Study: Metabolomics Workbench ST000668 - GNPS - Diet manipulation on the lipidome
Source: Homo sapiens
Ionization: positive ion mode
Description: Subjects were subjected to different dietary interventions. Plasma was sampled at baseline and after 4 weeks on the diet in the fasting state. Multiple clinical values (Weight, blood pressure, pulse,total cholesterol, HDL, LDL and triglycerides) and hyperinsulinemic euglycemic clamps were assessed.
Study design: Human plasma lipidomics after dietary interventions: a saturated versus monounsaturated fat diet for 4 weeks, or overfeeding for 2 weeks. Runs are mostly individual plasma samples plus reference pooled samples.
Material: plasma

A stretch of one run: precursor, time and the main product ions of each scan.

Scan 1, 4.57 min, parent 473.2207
338.341 [100]
417.159 [48]
473.220 [19]
321.314 [15]
303.304 [9]
165.031 [6]
147.020 [5]
361.095 [3]

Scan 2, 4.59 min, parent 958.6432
621.310 [100]
958.645 [50]
673.527 [13]
565.247 [7]
509.184 [6]

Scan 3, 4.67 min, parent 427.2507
417.158 [100]
419.164 [29]
427.252 [19]
419.314 [6]
361.092 [6]
335.176 [5]
149.023 [5]
229.001 [4]
421.152 [3]
279.117 [3]

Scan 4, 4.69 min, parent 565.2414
565.246 [100]
509.184 [49]
223.052 [28]
279.114 [18]
453.123 [18]
335.177 [9]
227.179 [8]
397.061 [8]
562.731 [7]
241.066 [7]
129.053 [5]
509.139 [5]
271.208 [5]
243.180 [4]
175.016 [4]
159.080 [4]
353.189 [4]
165.033 [4]
215.142 [4]
157.099 [4]
279.135 [4]
57.072 [3]
222.901 [3]
215.155 [3]
213.161 [3]
431.336 [3]
147.021 [3]
222.797 [2]
143.085 [2]
197.129 [2]
187.033 [2]
187.108 [2]
175.029 [2]

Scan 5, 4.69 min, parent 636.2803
565.246 [100]
509.188 [77]
223.049 [28]
453.121 [20]
335.178 [15]
279.112 [15]
397.058 [13]
569.264 [10]
271.202 [10]
335.195 [6]
175.011 [5]
431.315 [5]
159.076 [4]
215.146 [4]

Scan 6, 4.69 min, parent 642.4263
565.248 [100]
509.185 [83]
625.318 [73]
642.434 [26]
223.051 [24]
453.121 [22]
569.250 [16]
119.085 [16]
279.113 [15]
513.197 [13]
565.424 [12]
271.201 [6]
397.056 [6]
625.406 [5]
569.271 [5]
512.193 [4]
213.166 [4]
281.124 [4]
335.173 [4]
623.320 [4]
568.271 [3]

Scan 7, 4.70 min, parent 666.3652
666.366 [100]
621.309 [75]
643.290 [30]
509.184 [6]
565.245 [5]
659.264 [5]

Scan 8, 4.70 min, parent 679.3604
679.362 [100]
621.309 [56]
666.366 [37]
59.063 [10]
509.183 [8]
643.287 [5]
565.246 [5]
433.152 [2]
453.122 [2]

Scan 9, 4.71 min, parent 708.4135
708.413 [100]
679.361 [47]
88.113 [19]
621.308 [13]
666.364 [9]
509.185 [2]

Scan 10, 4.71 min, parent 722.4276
708.413 [100]
722.428 [55]
679.361 [26]
621.309 [22]
102.129 [16]
666.367 [5]

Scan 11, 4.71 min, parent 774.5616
756.553 [100]
774.562 [79]
772.548 [51]
184.073 [37]
708.412 [23]
722.428 [20]
621.310 [8]
679.361 [5]

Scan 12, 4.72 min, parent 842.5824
804.552 [100]
822.563 [90]
184.073 [45]
756.552 [26]
842.588 [23]
774.564 [16]
824.579 [8]
772.549 [7]
806.565 [4]
708.409 [3]

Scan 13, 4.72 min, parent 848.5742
804.551 [100]
822.560 [92]
842.587 [50]
184.073 [39]
848.576 [37]
830.563 [30]
756.553 [28]
824.577 [19]
774.562 [18]
806.566 [9]
772.544 [7]
763.486 [4]

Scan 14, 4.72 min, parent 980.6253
643.292 [100]
804.550 [45]
980.625 [41]
822.562 [40]
830.569 [27]
848.577 [24]
842.586 [20]
184.073 [13]
756.554 [11]
824.577 [10]
774.558 [6]
806.566 [3]
772.550 [3]

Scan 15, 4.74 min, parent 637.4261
621.308 [100]
509.183 [44]
565.245 [15]
453.121 [10]
223.051 [7]
335.174 [5]
279.114 [5]

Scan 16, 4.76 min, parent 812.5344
780.550 [100]
798.560 [39]
184.073 [35]
812.541 [25]

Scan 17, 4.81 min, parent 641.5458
624.317 [100]
512.191 [11]
568.254 [11]
511.188 [7]
567.251 [3]

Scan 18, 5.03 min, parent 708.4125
708.413 [100]
679.360 [58]
88.113 [12]

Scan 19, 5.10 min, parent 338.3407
279.093 [100]
149.022 [78]
219.056 [47]
195.015 [37]
338.341 [33]
237.065 [31]
195.051 [28]
219.091 [24]
177.042 [21]
177.006 [19]
237.101 [18]
209.079 [13]
191.068 [9]
205.092 [7]
279.208 [6]
173.050 [6]
279.161 [5]
195.088 [4]
279.141 [4]
127.085 [3]

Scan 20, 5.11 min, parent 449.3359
59.062 [100]
445.367 [75]
449.334 [22]
338.341 [16]
279.094 [15]
139.074 [12]
219.052 [7]
307.301 [7]
427.355 [6]
289.290 [5]
417.371 [5]
279.111 [5]
193.084 [5]
165.089 [4]
237.065 [4]

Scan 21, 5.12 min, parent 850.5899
758.567 [100]
832.579 [65]
850.590 [58]
184.072 [52]
445.366 [20]
449.336 [10]
338.338 [5]
740.564 [4]

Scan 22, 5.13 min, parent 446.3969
149.023 [100]
391.284 [11]
167.034 [11]
279.157 [7]
191.070 [4]
209.081 [3]

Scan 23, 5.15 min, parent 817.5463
675.542 [100]
184.073 [38]
817.546 [21]
688.394 [8]
219.175 [4]
632.331 [3]

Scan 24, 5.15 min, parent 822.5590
822.550 [100]
675.540 [86]
817.548 [45]
688.393 [20]
804.551 [20]
184.073 [17]
632.329 [9]
763.481 [7]
219.173 [6]
744.456 [6]
576.271 [6]
639.492 [3]
800.514 [3]

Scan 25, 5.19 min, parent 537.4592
413.265 [100]
436.340 [32]
391.282 [26]
461.396 [25]
149.023 [16]
429.370 [16]
59.062 [10]
350.342 [8]
301.137 [7]
419.231 [7]
279.160 [5]
475.292 [5]
492.400 [5]
167.032 [4]
209.082 [3]
177.091 [3]

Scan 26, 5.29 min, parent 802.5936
784.585 [100]
802.595 [64]
184.074 [19]

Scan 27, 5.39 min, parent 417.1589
413.266 [100]
149.023 [76]
340.355 [65]
391.281 [38]
352.354 [33]
167.032 [12]
301.139 [12]
279.159 [10]
191.069 [6]
209.081 [4]
391.313 [4]
413.185 [3]

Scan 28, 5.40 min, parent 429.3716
413.263 [100]
340.356 [47]
149.022 [42]
429.369 [34]
352.359 [25]
391.287 [20]
165.090 [19]
279.158 [17]
417.162 [10]
191.068 [7]
167.034 [7]
301.144 [6]
209.078 [4]
173.146 [4]
149.090 [3]
147.115 [3]

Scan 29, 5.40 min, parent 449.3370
59.062 [100]
149.022 [27]
413.268 [21]
391.283 [18]
436.344 [15]
429.371 [9]
449.334 [9]
279.155 [8]
340.361 [5]

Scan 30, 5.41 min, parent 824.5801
711.492 [100]
824.577 [92]
698.500 [77]
806.565 [22]
653.436 [21]
184.072 [13]
678.504 [11]
765.500 [6]
641.508 [4]
639.452 [4]

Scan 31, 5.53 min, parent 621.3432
469.363 [100]
621.343 [22]
429.372 [13]
492.438 [8]
447.346 [5]
383.329 [5]
431.378 [5]
492.403 [4]

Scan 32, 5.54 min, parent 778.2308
723.539 [100]
664.466 [34]
689.558 [33]
540.475 [24]
184.074 [10]
778.228 [4]

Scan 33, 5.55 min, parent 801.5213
219.175 [100]
723.540 [32]
778.538 [20]
784.526 [12]
664.467 [11]
689.556 [9]
540.473 [7]
184.074 [5]

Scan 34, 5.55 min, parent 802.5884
219.175 [100]
220.177 [19]
784.583 [10]
723.539 [9]
785.526 [9]
778.533 [6]
784.531 [6]
184.073 [4]

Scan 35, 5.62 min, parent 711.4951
652.467 [100]
528.474 [65]
704.521 [44]
701.558 [43]
184.073 [8]

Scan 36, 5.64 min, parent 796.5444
758.566 [100]
796.543 [71]
711.537 [60]
184.073 [19]
652.464 [18]
528.473 [10]
613.478 [8]
737.471 [7]
778.572 [4]

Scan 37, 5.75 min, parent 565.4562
489.391 [100]
429.371 [76]
177.090 [17]
59.063 [8]
565.458 [8]
401.374 [5]
165.089 [5]
131.086 [4]
191.144 [4]
149.095 [4]
373.311 [3]

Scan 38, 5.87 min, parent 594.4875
594.480 [100]
149.022 [87]
167.034 [28]
391.280 [17]
436.345 [16]
104.109 [11]
88.116 [6]
184.074 [5]
209.079 [4]
125.002 [4]

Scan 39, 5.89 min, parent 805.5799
780.549 [100]
184.072 [45]
778.534 [3]

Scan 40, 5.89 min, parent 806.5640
806.566 [100]
804.550 [37]
780.548 [33]
184.072 [30]
185.076 [2]
